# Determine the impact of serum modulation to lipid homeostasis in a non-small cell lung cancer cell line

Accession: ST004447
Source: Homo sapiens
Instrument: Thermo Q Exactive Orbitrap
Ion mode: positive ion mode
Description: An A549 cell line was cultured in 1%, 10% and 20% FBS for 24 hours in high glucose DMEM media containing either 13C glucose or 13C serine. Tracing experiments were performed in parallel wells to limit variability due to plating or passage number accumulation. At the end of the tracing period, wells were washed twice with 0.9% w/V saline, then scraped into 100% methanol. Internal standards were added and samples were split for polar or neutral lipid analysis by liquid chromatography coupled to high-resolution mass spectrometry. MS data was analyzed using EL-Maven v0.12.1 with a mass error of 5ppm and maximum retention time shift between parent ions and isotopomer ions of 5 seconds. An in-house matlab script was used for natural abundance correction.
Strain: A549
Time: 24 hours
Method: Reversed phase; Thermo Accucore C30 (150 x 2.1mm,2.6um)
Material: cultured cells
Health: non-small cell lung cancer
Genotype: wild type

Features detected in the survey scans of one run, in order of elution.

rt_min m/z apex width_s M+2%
33.02 465.127 6.3e4 22 -
33.02 618.326 6.1e4 45 -
33.03 541.291 1.4e5 62 -
33.03 1058.293 7.7e4 28 -
33.03 380.336 6.0e4 11 -
33.04 602.333 6.3e4 17 -
33.04 705.210 6.1e4 15 -
33.05 984.274 7.6e4 78 -
33.05 1132.313 7.6e4 40 -
33.05 772.395 6.3e4 7 -
33.05 237.116 6.2e4 29 -
33.06 541.793 8.1e4 33 -
33.06 614.179 6.4e4 12 -
33.07 1350.372 1.1e5 38 -
33.08 596.379 6.6e4 33 -
33.08 388.254 6.3e4 4 -
33.09 447.116 7.3e4 38 -
33.09 418.230 6.0e4 7 -
33.10 584.291 7.2e4 129 -
33.11 287.200 1.5e5 632 -
33.11 467.428 7.3e4 9 -
33.11 578.437 7.0e4 30 -
33.12 521.326 7.3e4 34 -
33.12 390.222 6.5e4 13 -
33.12 464.130 6.2e4 20 -
33.14 1058.294 6.5e4 15 -
33.15 524.455 7.3e4 65 -
33.19 394.196 1.2e5 100 -
33.20 587.366 7.4e4 3 -
33.20 359.028 6.8e4 47 -
33.21 636.477 7.1e4 17 -
33.22 588.575 6.0e4 5 -
33.23 304.248 9.9e4 821 -
33.23 268.978 6.9e4 76 -
33.24 382.206 6.0e4 16 -
33.26 1356.323 6.1e4 13 -
33.27 1354.368 7.4e4 28 -
33.29 380.264 9.1e4 577 -
33.31 1335.240 7.6e4 5 -
33.32 590.368 6.3e4 8 -
33.34 521.326 7.1e4 4 -
33.35 462.352 6.5e4 12 -
33.36 1315.317 6.8e4 9 -
33.37 618.326 6.4e4 22 -
33.38 644.492 8.1e4 275 -
33.39 301.058 7.8e4 457 -
33.39 388.254 6.8e4 10 -
33.39 498.469 6.7e4 9 -
33.39 673.492 6.1e4 33 -
33.40 587.273 2.1e5 866 -
33.40 791.591 1.2e5 625 -
33.40 233.078 7.4e4 102 -
33.40 491.373 7.1e4 62 -
33.40 998.286 6.9e4 10 -
33.40 1346.666 6.1e4 4 -
33.40 564.392 6.1e4 6 -
33.40 253.158 6.1e4 9 -
33.41 528.373 7.3e4 109 -
33.41 464.130 7.0e4 15 -
33.41 224.067 6.9e4 7 -
33.41 441.325 6.5e4 12 -
33.41 595.164 6.1e4 5 -
33.42 523.452 1.6e5 359 -
33.42 237.116 6.0e4 6 -
33.44 363.252 6.7e4 48 -
33.44 631.332 6.1e4 10 -
33.45 498.469 7.5e4 15 -
33.46 910.256 7.1e4 26 -
33.46 543.339 6.7e4 22 -
33.47 390.222 8.0e4 17 -
33.48 630.331 1.4e5 61 -
33.48 607.456 8.5e4 37 -
33.49 700.426 6.2e4 9 -
33.50 744.452 6.5e4 8 -
33.50 610.595 6.0e4 7 -
33.52 387.235 6.0e4 17 -
33.54 347.169 6.0e4 19 -
33.56 1364.676 8.1e4 6 -
33.56 1292.309 6.1e4 7 -
33.57 1383.687 6.0e4 6 -
33.60 230.247 6.8e4 77 -
33.60 686.181 6.1e4 6 -
33.60 330.208 6.0e4 9 -
33.61 721.576 1.1e5 250 -
33.61 1207.217 1.0e5 111 -
33.61 849.633 6.8e4 53 -
33.61 237.116 6.5e4 33 -
33.62 441.324 7.9e4 13 -
33.62 1354.368 6.9e4 18 -
33.62 465.127 6.2e4 58 -
33.63 516.292 9.5e4 133 -
33.63 410.165 6.9e4 52 -
33.63 541.793 6.9e4 32 -
33.63 570.420 6.7e4 8 -
33.63 396.295 2.9e5 1051 -
33.63 340.393 8.3e4 203 -
33.63 426.306 6.9e4 61 -
33.63 537.395 6.8e4 58 -
33.63 341.156 6.4e4 2 -
33.64 338.144 1.8e5 534 -
33.64 705.210 6.2e4 4 -
33.65 284.330 6.3e4 34 -
33.67 587.366 6.5e4 10 -
33.69 1271.230 8.2e4 97 -
33.69 1335.241 7.9e4 55 -
33.72 685.435 1.3e5 157 -
33.72 578.436 8.7e4 29 -
33.72 600.432 8.6e4 169 -
33.72 887.155 8.0e4 137 -
33.72 382.206 7.4e4 20 -
33.72 470.332 7.2e4 47 -
33.72 331.208 6.6e4 48 -
33.72 547.531 6.0e4 9 -
33.74 836.237 7.8e4 20 -
33.74 343.099 6.8e4 101 -
33.74 340.357 6.4e4 7 -
33.75 951.168 1.2e5 54 -
33.76 587.366 6.5e4 5 -
33.76 1350.668 6.4e4 4 -
33.76 538.508 6.1e4 3 -
33.77 925.270 6.9e4 21 -
33.77 540.448 6.2e4 24 -
33.78 384.193 2.0e5 102 -
33.78 361.326 1.1e5 101 -
33.78 441.325 7.0e4 58 -
33.78 298.346 6.8e4 34 -
33.78 607.456 6.2e4 9 -
33.78 635.577 6.1e4 5 -
33.79 588.315 9.0e4 43 -
33.79 464.130 7.0e4 35 -
33.82 602.333 6.2e4 18 -
33.83 480.244 6.5e4 22 -
33.86 1015.180 1.1e5 141 -
33.86 491.373 7.2e4 9 -
33.87 322.177 7.8e4 6 -
33.87 595.584 6.1e4 9 -
33.88 565.353 6.1e4 37 -
33.90 369.428 1.1e5 84 -
33.91 1143.204 9.8e4 98 -
33.91 1292.310 8.4e4 15 -
33.91 746.520 6.9e4 26 -
33.92 203.052 1.7e5 59 -
33.94 823.143 6.6e4 68 -
33.94 613.162 7.1e4 34 -
33.94 686.438 6.6e4 49 -
33.94 366.248 6.2e4 5 -
33.94 998.287 6.0e4 12 -
33.95 673.492 6.2e4 12 -
33.97 521.326 6.4e4 10 -
33.99 257.153 6.4e4 14 -
34.00 646.277 6.0e4 5 -
34.01 269.135 6.0e4 5 -
34.03 369.188 6.2e4 15 -
34.06 908.234 6.6e4 33 -
34.07 1079.192 1.1e5 153 -
34.07 1228.296 6.6e4 10 -
34.09 462.352 6.7e4 8 -
34.12 716.435 6.9e4 52 -
34.13 237.116 6.0e4 49 -
34.19 341.028 9.4e4 76 -
34.22 322.176 8.6e4 11 -
34.22 631.192 6.0e4 14 -
34.23 543.151 6.2e4 31 -
34.23 643.326 6.0e4 7 -
34.25 369.188 6.4e4 46 -
34.28 499.186 6.8e4 43 -
34.32 432.280 7.2e4 61 -
34.36 241.109 6.7e4 55 -
34.38 425.214 1.1e5 91 -
34.38 520.395 7.6e4 41 -
34.38 267.120 7.0e4 77 -
34.39 337.074 2.1e5 118 -
34.39 584.291 6.1e4 35 -
34.40 262.091 1.9e5 61 -
34.41 263.083 1.1e5 55 -
34.44 299.064 1.3e5 31 -
34.45 578.436 7.0e4 37 -
34.45 394.300 6.1e4 27 -
34.46 299.043 2.6e5 66 -
34.46 801.141 8.1e4 80 -
34.47 271.115 2.4e5 73 -
34.47 412.092 6.1e4 57 -
34.48 821.377 1.0e5 48 -
34.49 673.115 7.3e4 92 -
34.52 393.297 2.1e5 74 -
34.52 519.241 1.8e5 57 -
34.52 485.112 1.4e5 49 -
34.52 343.136 1.3e5 72 -
34.52 327.141 1.0e5 81 -
34.52 592.228 7.1e4 36 -
34.52 627.262 6.4e4 43 -
34.52 257.096 6.1e4 42 -
34.54 835.238 7.3e4 26 -
34.55 329.156 1.2e5 95 -
34.55 491.374 7.8e4 41 -
34.56 411.093 2.6e5 68 -
34.57 285.065 9.8e4 60 -
34.59 241.068 7.8e4 57 -
34.60 217.104 1.6e5 48 -
34.60 409.015 7.4e4 53 -
